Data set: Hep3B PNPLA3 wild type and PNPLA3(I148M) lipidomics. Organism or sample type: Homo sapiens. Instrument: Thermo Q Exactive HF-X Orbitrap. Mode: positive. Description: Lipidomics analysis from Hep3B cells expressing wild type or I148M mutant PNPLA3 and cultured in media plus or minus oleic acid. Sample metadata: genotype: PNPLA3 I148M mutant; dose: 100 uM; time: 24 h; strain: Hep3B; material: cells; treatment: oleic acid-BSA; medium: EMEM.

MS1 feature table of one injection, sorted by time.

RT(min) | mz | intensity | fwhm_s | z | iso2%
19.61 | 224.4446 | 6.8e5 | 5 | - | -
19.63 | 597.4872 | 3.3e6 | 5 | 1 | -
19.63 | 958.7844 | 3.2e6 | 4 | 1 | -
19.63 | 718.6454 | 2.5e6 | 116 | 1 | -
19.63 | 651.5342 | 1.8e6 | 8 | - | -
19.63 | 929.7476 | 1.7e6 | 8 | - | -
19.63 | 1781.4663 | 1.4e6 | 5 | - | -
19.63 | 1027.9140 | 6.9e5 | 12 | - | -
19.64 | 1801.5223 | 2.9e6 | 6 | 1 | 79
19.64 | 1647.4441 | 1.7e6 | 3 | 1 | -
19.64 | 599.5024 | 1.6e6 | 4 | - | -
19.64 | 746.5637 | 1.1e6 | 11 | - | -
19.66 | 1673.4578 | 4.3e6 | 7 | 1 | -
19.66 | 978.8113 | 3.2e6 | 6 | 1 | -
19.66 | 922.6783 | 2.1e6 | 4 | - | -
19.66 | 906.7626 | 1.6e6 | 4 | - | -
19.66 | 652.5377 | 1.2e6 | 3 | - | -
19.66 | 605.5416 | 9.3e5 | 7 | - | -
19.67 | 876.7632 | 6.8e6 | 8 | 1 | 29
19.67 | 1699.4736 | 6.5e6 | 7 | 1 | -
19.67 | 841.6676 | 4.3e6 | 8 | 1 | -
19.67 | 862.7823 | 2.3e6 | 8 | - | -
19.67 | 851.7528 | 2.0e6 | 4 | - | -
19.67 | 815.6526 | 1.7e6 | 7 | - | -
19.67 | 813.9080 | 1.5e6 | 5 | - | -
19.67 | 920.8224 | 1.4e6 | 12 | - | -
19.67 | 205.1859 | 1.3e6 | 6 | - | -
19.69 | 687.6305 | 2.6e6 | 168 | - | -
19.69 | 863.7881 | 2.2e6 | 4 | - | -
19.69 | 520.5086 | 2.1e6 | 4 | - | -
19.69 | 1738.4945 | 1.7e6 | 6 | - | -
19.69 | 496.4206 | 1.3e6 | 23 | - | -
19.70 | 1571.4127 | 7.2e6 | 5 | 1 | 59
19.70 | 1628.3983 | 3.2e6 | 5 | 1 | -
19.70 | 214.3773 | 3.0e6 | 12 | - | -
19.70 | 1602.3819 | 2.5e6 | 5 | 1 | -
19.70 | 968.8821 | 1.9e6 | 11 | - | -
19.70 | 658.5957 | 1.5e6 | 93 | - | -
19.70 | 205.4318 | 9.8e5 | 4 | - | -
19.72 | 523.4723 | 7.8e6 | 6 | 1 | -
19.72 | 867.6836 | 5.0e6 | 13 | 1 | -
19.72 | 1654.4116 | 3.1e6 | 8 | 1 | 84
19.72 | 888.7967 | 3.0e6 | 11 | 1 | -
19.72 | 827.6570 | 1.7e6 | 9 | - | -
19.72 | 773.6626 | 1.5e6 | 4 | - | -
19.75 | 996.8005 | 5.5e6 | 5 | 1 | -
19.75 | 829.7264 | 1.7e6 | 12 | - | -
19.75 | 211.6900 | 1.7e6 | 10 | - | -
19.75 | 1500.0688 | 1.6e6 | 8 | - | -
19.75 | 846.3053 | 1.4e6 | 8 | - | -
19.75 | 701.5825 | 1.3e6 | 19 | - | -
19.75 | 837.7735 | 1.2e6 | 5 | - | -
19.75 | 384.3253 | 1.2e6 | 5 | - | -
19.76 | 1681.4318 | 4.0e6 | 10 | 1 | -
19.76 | 960.8016 | 3.5e6 | 13 | 1 | -
19.76 | 211.6844 | 1.5e6 | 11 | - | -
19.76 | 211.9356 | 1.5e6 | 10 | - | -
19.76 | 438.3784 | 1.3e6 | 59 | - | -
19.76 | 211.9405 | 1.2e6 | 7 | - | -
19.78 | 943.7141 | 4.2e6 | 5 | 1 | -
19.78 | 1827.5368 | 2.9e6 | 7 | 1 | -
19.78 | 839.5963 | 2.5e6 | 13 | - | -
19.78 | 906.7612 | 2.4e6 | 4 | - | -
19.78 | 854.0033 | 2.3e6 | 13 | - | -
19.78 | 905.7575 | 2.3e6 | 11 | - | -
19.79 | 1777.5206 | 6.7e6 | 5 | 1 | -
19.79 | 1801.5220 | 3.5e6 | 5 | 1 | -
19.79 | 623.5032 | 3.2e6 | 7 | 1 | -
19.79 | 879.7343 | 3.1e6 | 10 | - | -
19.79 | 917.6993 | 2.5e6 | 5 | - | -
19.79 | 1757.4673 | 2.3e6 | 5 | - | -
19.81 | 901.7253 | 6.1e6 | 6 | - | -
19.81 | 1706.4432 | 2.2e6 | 8 | 1 | 94
19.81 | 930.8034 | 1.8e6 | 10 | - | -
19.81 | 597.4870 | 1.6e6 | 4 | - | -
19.81 | 914.8178 | 1.5e6 | 7 | - | -
19.81 | 218.1940 | 1.3e6 | 6 | - | -
19.82 | 894.7028 | 3.3e6 | 7 | - | -
19.82 | 1250.1349 | 3.0e6 | 5 | 1 | -
19.82 | 1267.1608 | 2.6e6 | 5 | 1 | -
19.82 | 1730.5157 | 2.5e6 | 7 | - | -
19.82 | 218.1882 | 1.5e6 | 6 | - | -
19.82 | 1462.0550 | 1.4e6 | 9 | - | -
19.84 | 578.5223 | 6.5e6 | 5 | - | -
19.84 | 872.8469 | 2.1e6 | 5 | - | -
19.84 | 1732.4567 | 2.0e6 | 8 | - | -
19.84 | 704.6282 | 1.9e6 | 5 | - | -
19.84 | 339.2890 | 1.6e6 | 8 | - | -
19.84 | 419.3152 | 1.4e6 | 10 | - | -
19.85 | 946.8397 | 3.7e6 | 6 | 1 | -
19.85 | 729.6564 | 1.6e6 | 6 | - | -
19.87 | 893.6997 | 4.8e6 | 7 | - | -
19.87 | 865.2801 | 2.1e6 | 6 | - | -
19.87 | 880.3562 | 1.8e6 | 7 | - | -
19.87 | 920.8270 | 1.6e6 | 5 | - | -
19.87 | 866.2722 | 1.1e6 | 4 | - | -
19.87 | 1663.4728 | 1.1e6 | 5 | 1 | -
19.88 | 782.7217 | 6.8e6 | 5 | 1 | -
19.88 | 928.7950 | 5.4e6 | 11 | 1 | -
19.88 | 1729.5121 | 4.4e6 | 10 | - | -
19.88 | 665.6547 | 3.8e6 | 144 | - | -
19.88 | 986.8175 | 2.7e6 | 7 | 1 | 52
19.88 | 915.7392 | 2.0e6 | 4 | - | -
19.88 | 1461.0527 | 1.7e6 | 10 | - | -
19.88 | 813.6904 | 1.5e6 | 5 | - | -
19.88 | 719.6480 | 1.4e6 | 6 | - | -
19.90 | 1754.5235 | 6.5e6 | 6 | - | -
19.90 | 919.7129 | 4.2e6 | 5 | - | -
19.90 | 627.5342 | 3.1e6 | 5 | - | -
19.90 | 955.8134 | 3.1e6 | 6 | - | -
19.90 | 855.7421 | 2.1e6 | 10 | 1 | -
19.90 | 940.8289 | 1.5e6 | 4 | - | -
19.90 | 658.5091 | 1.3e6 | 6 | - | -
19.90 | 369.3509 | 1.2e6 | 5 | - | -
19.90 | 384.3254 | 1.2e6 | 13 | - | -
19.91 | 881.7588 | 3.0e6 | 7 | - | -
19.91 | 838.7846 | 1.9e6 | 8 | - | -
19.91 | 313.3208 | 1.7e6 | 34 | - | -
19.92 | 684.6110 | 2.7e6 | 76 | - | -
19.94 | 1004.8264 | 7.5e6 | 6 | 1 | -
19.94 | 931.7732 | 6.3e6 | 5 | 1 | -
19.94 | 990.8454 | 4.3e6 | 5 | 1 | -
19.94 | 237.1954 | 2.7e6 | 5 | - | -
19.94 | 237.2026 | 2.4e6 | 5 | - | -
19.94 | 957.4046 | 1.9e6 | 6 | - | -
19.96 | 940.3081 | 4.0e6 | 5 | - | -
19.96 | 237.4464 | 2.3e6 | 5 | - | -
19.97 | 905.7544 | 4.5e6 | 10 | - | -
19.97 | 1791.5378 | 4.5e6 | 7 | 1 | 103
19.97 | 931.0399 | 3.1e6 | 3 | - | -
19.97 | 914.6392 | 2.9e6 | 3 | - | -
19.97 | 989.8301 | 2.9e6 | 8 | - | -
19.97 | 702.6503 | 2.4e6 | 111 | 1 | -
19.97 | 237.4530 | 1.9e6 | 5 | - | -
19.97 | 968.8824 | 1.5e6 | 15 | - | -
19.97 | 509.4556 | 1.5e6 | 10 | - | -
19.97 | 644.4943 | 1.3e6 | 15 | - | -
19.99 | 1739.5044 | 7.0e6 | 5 | 1 | 84
19.99 | 1777.5201 | 6.1e6 | 7 | 1 | -
19.99 | 978.8129 | 5.0e6 | 6 | 1 | -
19.99 | 1713.4901 | 3.3e6 | 5 | 1 | -
19.99 | 1651.4778 | 2.2e6 | 5 | 1 | -
19.99 | 230.9429 | 1.8e6 | 3 | - | -
19.99 | 496.4203 | 1.3e6 | 13 | - | -
20.00 | 561.4871 | 6.1e6 | 6 | 1 | -
20.00 | 551.5030 | 6.0e6 | 5 | 1 | -
20.00 | 623.5030 | 5.3e6 | 6 | 1 | -
20.00 | 563.5033 | 5.0e6 | 8 | 1 | -
20.00 | 943.7143 | 4.6e6 | 5 | 1 | -
20.00 | 589.5183 | 4.0e6 | 9 | 1 | -
20.00 | 1449.0507 | 3.9e6 | 13 | 1 | -
20.00 | 1677.4906 | 2.7e6 | 4 | 1 | -
20.00 | 1663.4765 | 2.1e6 | 8 | 1 | -
20.00 | 230.6919 | 2.0e6 | 3 | - | -
20.00 | 683.6564 | 1.9e6 | 63 | - | -
20.00 | 482.4049 | 1.5e6 | 338 | - | -
20.01 | 901.7256 | 5.5e6 | 5 | 1 | -
20.01 | 573.4871 | 5.0e6 | 6 | - | -
20.01 | 535.4715 | 4.0e6 | 8 | 1 | -
20.01 | 1689.4911 | 3.0e6 | 6 | 1 | -
20.01 | 879.7388 | 2.7e6 | 5 | - | -
20.01 | 1458.0431 | 2.2e6 | 13 | 1 | -
20.01 | 890.7810 | 2.1e6 | 14 | - | -
20.01 | 1818.5560 | 1.1e6 | 5 | - | -
20.03 | 962.8155 | 7.7e6 | 9 | 1 | 39
20.03 | 877.7251 | 6.7e6 | 6 | - | -
20.03 | 839.7102 | 4.8e6 | 6 | 1 | -
20.03 | 916.7936 | 2.9e6 | 17 | - | -
20.03 | 944.8256 | 1.7e6 | 5 | - | -
20.03 | 881.6991 | 1.6e6 | 4 | - | -
20.03 | 1501.0783 | 1.3e6 | 6 | - | -
20.05 | 865.7247 | 5.3e6 | 7 | 1 | -
20.05 | 851.7100 | 3.3e6 | 5 | - | -
20.05 | 699.6029 | 3.1e6 | 141 | 1 | -
20.05 | 587.5026 | 2.2e6 | 5 | - | -
20.05 | 963.9053 | 2.1e6 | 6 | - | -
20.05 | 825.7735 | 1.9e6 | 5 | - | -
20.05 | 547.4717 | 1.8e6 | 5 | - | -
20.05 | 813.6926 | 1.6e6 | 5 | - | -
20.05 | 1447.0369 | 1.3e6 | 4 | - | -
20.06 | 891.7403 | 4.1e6 | 5 | 1 | -
20.06 | 746.6591 | 2.1e6 | 10 | - | -
20.06 | 658.5952 | 1.6e6 | 12 | - | -
20.06 | 658.5091 | 1.4e6 | 5 | - | -
20.06 | 942.8102 | 1.3e6 | 4 | - | -
20.06 | 915.8106 | 9.8e5 | 5 | - | -
20.08 | 729.6561 | 1.8e6 | 5 | - | -
20.08 | 526.4308 | 1.8e6 | 5 | - | -
20.08 | 704.6285 | 1.3e6 | 6 | - | -
20.09 | 1768.5384 | 4.2e6 | 13 | 1 | -
20.09 | 1006.8389 | 3.8e6 | 5 | - | -
20.09 | 971.7459 | 3.3e6 | 6 | 1 | -
20.09 | 663.4531 | 1.8e6 | 6 | - | -
20.09 | 653.5487 | 1.2e6 | 7 | - | -
20.10 | 1794.5564 | 3.8e6 | 7 | 1 | -
20.10 | 1863.5444 | 1.8e6 | 5 | - | -
20.12 | 1837.5270 | 4.7e6 | 6 | 1 | -
20.12 | 965.8282 | 4.1e6 | 6 | - | -
20.12 | 925.6642 | 3.5e6 | 4 | - | -
20.12 | 231.2027 | 2.9e6 | 5 | - | -
20.12 | 438.3784 | 1.5e6 | 12 | - | -
20.14 | 966.8436 | 4.9e6 | 6 | 1 | -
20.14 | 916.6309 | 4.8e6 | 7 | - | -
20.14 | 933.0837 | 4.3e6 | 4 | 1 | -
20.14 | 1883.5990 | 4.2e6 | 6 | 1 | 90
20.14 | 231.1956 | 3.5e6 | 5 | - | -
20.14 | 917.6225 | 3.5e6 | 7 | - | -
20.14 | 933.7890 | 3.3e6 | 7 | 1 | -
20.14 | 231.4466 | 2.7e6 | 5 | - | -
20.14 | 231.4531 | 2.1e6 | 6 | - | -
20.14 | 1770.5453 | 1.8e6 | 7 | - | -
20.15 | 651.5341 | 6.1e6 | 6 | 1 | -
20.15 | 214.3782 | 5.2e6 | 5 | - | -
20.15 | 940.8247 | 1.9e6 | 7 | - | -
20.17 | 881.7532 | 4.5e6 | 9 | - | -
20.17 | 224.6922 | 2.0e6 | 4 | - | -
20.18 | 1710.5440 | 4.2e6 | 5 | - | -
20.23 | 214.3787 | 7.3e6 | 9 | - | -
20.23 | 883.4163 | 6.5e6 | 5 | - | -
20.23 | 868.2581 | 5.7e6 | 5 | - | -
20.23 | 856.0464 | 5.4e6 | 5 | - | -
20.23 | 841.5859 | 5.2e6 | 7 | - | -
20.23 | 930.8114 | 5.0e6 | 13 | - | -
20.23 | 857.0608 | 3.6e6 | 5 | - | -
20.23 | 895.7138 | 3.2e6 | 5 | - | -
20.23 | 212.1938 | 3.0e6 | 7 | - | -
20.23 | 218.9432 | 2.9e6 | 9 | - | -
20.23 | 1711.4788 | 2.8e6 | 11 | - | -
20.23 | 212.1884 | 2.7e6 | 8 | - | -
20.23 | 302.7929 | 2.5e6 | 9 | - | -
20.23 | 212.4393 | 1.9e6 | 8 | - | -
20.24 | 857.7582 | 4.1e6 | 8 | - | -
20.24 | 1634.5223 | 3.9e6 | 4 | - | -
20.24 | 218.6920 | 3.3e6 | 9 | - | -
20.24 | 916.8281 | 2.6e6 | 11 | - | -
20.24 | 879.7890 | 2.1e6 | 8 | - | -
20.26 | 848.8450 | 6.5e6 | 9 | - | -
20.26 | 218.6981 | 3.7e6 | 9 | - | -
20.26 | 858.7603 | 3.6e6 | 9 | - | -
20.26 | 218.9486 | 2.5e6 | 8 | - | -
20.27 | 575.4765 | 2.1e6 | 8 | - | -
20.27 | 212.4446 | 1.5e6 | 9 | - | -
20.29 | 1737.4972 | 4.8e6 | 10 | - | -
20.29 | 1834.5873 | 4.8e6 | 9 | - | -
20.29 | 552.5061 | 3.2e6 | 10 | - | -
20.30 | 1807.5664 | 7.1e6 | 6 | - | -
20.30 | 910.7852 | 5.2e6 | 5 | 1 | -
20.30 | 225.1960 | 2.5e6 | 10 | - | -
20.30 | 225.2021 | 2.1e6 | 10 | - | -
20.30 | 225.4524 | 1.5e6 | 8 | - | -
20.32 | 827.7100 | 3.6e6 | 12 | - | -
20.32 | 908.7622 | 3.4e6 | 9 | - | -
20.32 | 893.9356 | 2.6e6 | 9 | - | -
20.32 | 1763.5124 | 2.6e6 | 6 | 1 | -
20.33 | 1736.4961 | 4.0e6 | 7 | - | -
20.33 | 931.8167 | 3.8e6 | 13 | - | -
20.35 | 861.7708 | 1.9e6 | 9 | - | -
20.35 | 384.3259 | 1.5e6 | 10 | - | -
20.36 | 1693.5198 | 3.0e6 | 9 | 1 | 84
20.36 | 702.6512 | 2.1e6 | 21 | - | -
20.36 | 896.7201 | 1.9e6 | 7 | - | -
20.38 | 667.6123 | 4.0e6 | 21 | - | -
20.38 | 214.3815 | 3.6e6 | 5 | - | -
20.39 | 1026.8463 | 7.4e6 | 5 | 1 | -
20.39 | 909.7873 | 6.7e6 | 5 | - | -
20.39 | 947.7429 | 5.7e6 | 4 | 1 | -
20.39 | 927.9291 | 5.0e6 | 4 | - | -
20.39 | 687.6298 | 2.6e6 | 21 | - | -
20.39 | 666.6005 | 2.3e6 | 17 | - | -
20.39 | 231.6998 | 2.3e6 | 5 | - | -
20.39 | 231.7062 | 1.8e6 | 4 | - | -
20.39 | 231.9570 | 1.4e6 | 4 | - | -
20.41 | 982.8402 | 7.1e6 | 4 | - | -
20.41 | 956.8255 | 5.6e6 | 9 | 1 | -
20.41 | 1815.5458 | 3.6e6 | 4 | - | -
20.41 | 990.8507 | 3.5e6 | 5 | 1 | -
20.41 | 746.6601 | 2.4e6 | 7 | - | -
20.41 | 901.2907 | 1.8e6 | 5 | - | -
20.41 | 313.3209 | 1.7e6 | 17 | - | -
20.41 | 482.4044 | 1.3e6 | 5 | - | -
20.42 | 683.6079 | 4.7e6 | 20 | - | -
20.42 | 883.7743 | 4.5e6 | 10 | 1 | -
20.42 | 921.7296 | 3.0e6 | 11 | 1 | -
20.42 | 526.4307 | 2.0e6 | 7 | - | -
20.42 | 663.4536 | 1.9e6 | 20 | - | -
20.44 | 1774.5811 | 6.9e6 | 8 | 1 | -
20.44 | 699.6027 | 2.8e6 | 19 | - | -
20.45 | 1719.5382 | 5.1e6 | 13 | 1 | 110
20.45 | 944.8265 | 5.0e6 | 6 | - | -
20.45 | 1847.6000 | 3.6e6 | 5 | 1 | -
20.45 | 909.7297 | 3.1e6 | 5 | - | -
20.45 | 1777.5313 | 1.9e6 | 6 | - | -
20.45 | 222.2022 | 1.7e6 | 5 | - | -
20.45 | 703.6551 | 1.3e6 | 9 | - | -
20.47 | 657.5922 | 3.3e6 | 21 | - | -
20.47 | 665.6542 | 3.3e6 | 22 | - | -
20.47 | 369.3512 | 2.5e6 | 5 | - | -
20.47 | 658.5956 | 2.3e6 | 16 | - | -
20.48 | 1821.5836 | 5.7e6 | 8 | 1 | -
20.48 | 918.8104 | 5.1e6 | 6 | - | -
20.48 | 919.8136 | 4.9e6 | 5 | - | -
20.48 | 665.5974 | 4.6e6 | 22 | - | -
20.48 | 863.8863 | 4.3e6 | 4 | - | -
20.48 | 883.7144 | 2.7e6 | 5 | 1 | -
20.48 | 617.5490 | 1.9e6 | 6 | - | -
20.48 | 215.6924 | 1.6e6 | 4 | - | -
20.48 | 1695.5296 | 1.5e6 | 5 | - | -
20.50 | 1796.5700 | 7.4e6 | 5 | - | -
20.50 | 1795.5687 | 4.1e6 | 6 | - | -
20.50 | 955.7776 | 2.7e6 | 10 | - | -
20.50 | 1713.4953 | 2.4e6 | 4 | - | -
20.51 | 931.7715 | 6.6e6 | 5 | - | -
20.51 | 1655.5046 | 4.6e6 | 4 | 1 | -
20.51 | 841.7252 | 4.2e6 | 5 | 1 | -
20.51 | 1885.6190 | 3.7e6 | 6 | - | -
20.51 | 1770.5574 | 3.3e6 | 4 | - | -
20.51 | 684.6113 | 2.3e6 | 18 | - | -
20.51 | 992.8594 | 2.0e6 | 12 | - | -
20.51 | 700.6061 | 1.7e6 | 13 | - | -
20.51 | 631.5651 | 1.7e6 | 6 | - | -
20.53 | 537.4876 | 6.1e6 | 5 | 1 | -
20.53 | 1860.6027 | 4.5e6 | 6 | 1 | -
20.53 | 947.7442 | 2.1e6 | 7 | - | -
20.53 | 552.5058 | 1.9e6 | 9 | - | -
20.53 | 615.5337 | 1.6e6 | 5 | - | -
20.54 | 570.4569 | 1.7e6 | 21 | - | -
20.56 | 1886.6204 | 5.2e6 | 8 | - | -
20.56 | 969.9523 | 2.7e6 | 5 | - | -
20.56 | 666.6584 | 2.3e6 | 21 | - | -
20.56 | 614.4831 | 1.8e6 | 18 | - | -
20.57 | 999.7771 | 5.5e6 | 5 | 1 | 34
20.57 | 1849.6145 | 4.8e6 | 6 | 1 | 90
20.57 | 1020.8896 | 4.0e6 | 5 | 1 | -
20.57 | 987.8664 | 2.6e6 | 5 | - | -
20.57 | 244.7071 | 2.4e6 | 5 | - | -
20.57 | 1875.6320 | 2.4e6 | 4 | 1 | 79
20.57 | 979.6988 | 2.3e6 | 4 | - | -
20.57 | 970.9409 | 2.2e6 | 5 | - | -
20.57 | 668.6152 | 2.0e6 | 22 | - | -
20.57 | 244.9583 | 1.4e6 | 5 | - | -
20.59 | 1019.8765 | 3.6e6 | 4 | - | -
20.59 | 244.7147 | 2.2e6 | 5 | - | -
20.59 | 482.4046 | 1.5e6 | 10 | - | -
20.60 | 1008.8582 | 7.2e6 | 5 | 1 | 26
20.60 | 935.8041 | 5.2e6 | 5 | 1 | -
20.60 | 994.8743 | 3.5e6 | 6 | - | -
20.60 | 718.6456 | 2.4e6 | 23 | - | -
20.60 | 993.8602 | 2.2e6 | 8 | - | -
20.60 | 238.2035 | 1.6e6 | 9 | - | -
20.60 | 238.4544 | 1.6e6 | 4 | - | -
20.62 | 653.5501 | 6.1e6 | 5 | 1 | -
20.62 | 973.7618 | 4.8e6 | 5 | 1 | -
20.62 | 944.2952 | 2.7e6 | 6 | - | -
20.62 | 631.5651 | 2.3e6 | 4 | - | -
20.63 | 966.8478 | 7.4e6 | 5 | - | -
20.65 | 923.7446 | 5.2e6 | 4 | - | -
20.66 | 958.8407 | 7.9e6 | 5 | 1 | -
20.66 | 1794.5632 | 3.0e6 | 4 | - | -
20.68 | 225.6996 | 5.6e6 | 8 | - | -
20.68 | 225.7063 | 5.6e6 | 8 | - | -
20.68 | 225.9570 | 3.8e6 | 7 | - | -
20.68 | 945.8624 | 3.6e6 | 5 | - | -
20.68 | 225.9505 | 3.6e6 | 9 | - | -
20.68 | 225.8277 | 2.4e6 | 4 | - | -
20.69 | 1785.5844 | 6.3e6 | 8 | 1 | -
20.69 | 302.7912 | 2.9e6 | 20 | - | -
20.71 | 214.3778 | 7.1e6 | 10 | - | -
20.74 | 870.2477 | 6.1e6 | 5 | - | -
20.74 | 885.4599 | 5.9e6 | 4 | - | -
20.74 | 219.2021 | 3.5e6 | 7 | - | -
20.74 | 876.3287 | 2.9e6 | 6 | 3 | -
20.75 | 219.1960 | 3.6e6 | 5 | - | -
20.77 | 858.0889 | 3.1e6 | 4 | - | -
20.78 | 1741.5302 | 4.1e6 | 5 | 1 | -
20.78 | 631.5646 | 4.0e6 | 6 | - | -
20.78 | 1056.8934 | 2.6e6 | 7 | 1 | -
20.80 | 549.4874 | 6.6e6 | 9 | 1 | -
20.80 | 606.5532 | 5.5e6 | 6 | - | -
20.80 | 1715.5113 | 3.9e6 | 4 | - | -
20.81 | 829.7237 | 6.7e6 | 5 | 1 | -
20.81 | 938.8183 | 3.6e6 | 7 | - | -
20.81 | 274.2735 | 2.9e6 | 4 | - | -
20.83 | 958.8442 | 6.8e6 | 4 | - | -
20.83 | 601.5187 | 5.3e6 | 5 | 1 | -
20.83 | 1030.8795 | 4.9e6 | 9 | 1 | -
20.83 | 1697.5529 | 4.7e6 | 4 | 1 | 57
20.83 | 214.3818 | 2.9e6 | 12 | - | -
20.84 | 1839.6331 | 6.0e6 | 8 | 1 | 84
20.84 | 1723.5690 | 5.5e6 | 5 | 1 | 79
20.84 | 923.7444 | 2.8e6 | 8 | - | -
20.84 | 924.7477 | 2.7e6 | 6 | - | -
20.87 | 1865.6464 | 4.6e6 | 8 | 1 | 102
20.87 | 526.4312 | 2.1e6 | 252 | - | -
20.87 | 961.8101 | 1.6e6 | 7 | - | -
20.87 | 1011.8771 | 1.5e6 | 6 | - | -
20.89 | 681.5811 | 6.4e6 | 5 | 1 | -
20.89 | 1001.7908 | 4.1e6 | 4 | 1 | -
20.89 | 655.5659 | 3.1e6 | 8 | 1 | -
20.89 | 1830.6414 | 3.1e6 | 10 | - | -
20.89 | 976.7811 | 2.2e6 | 4 | - | -
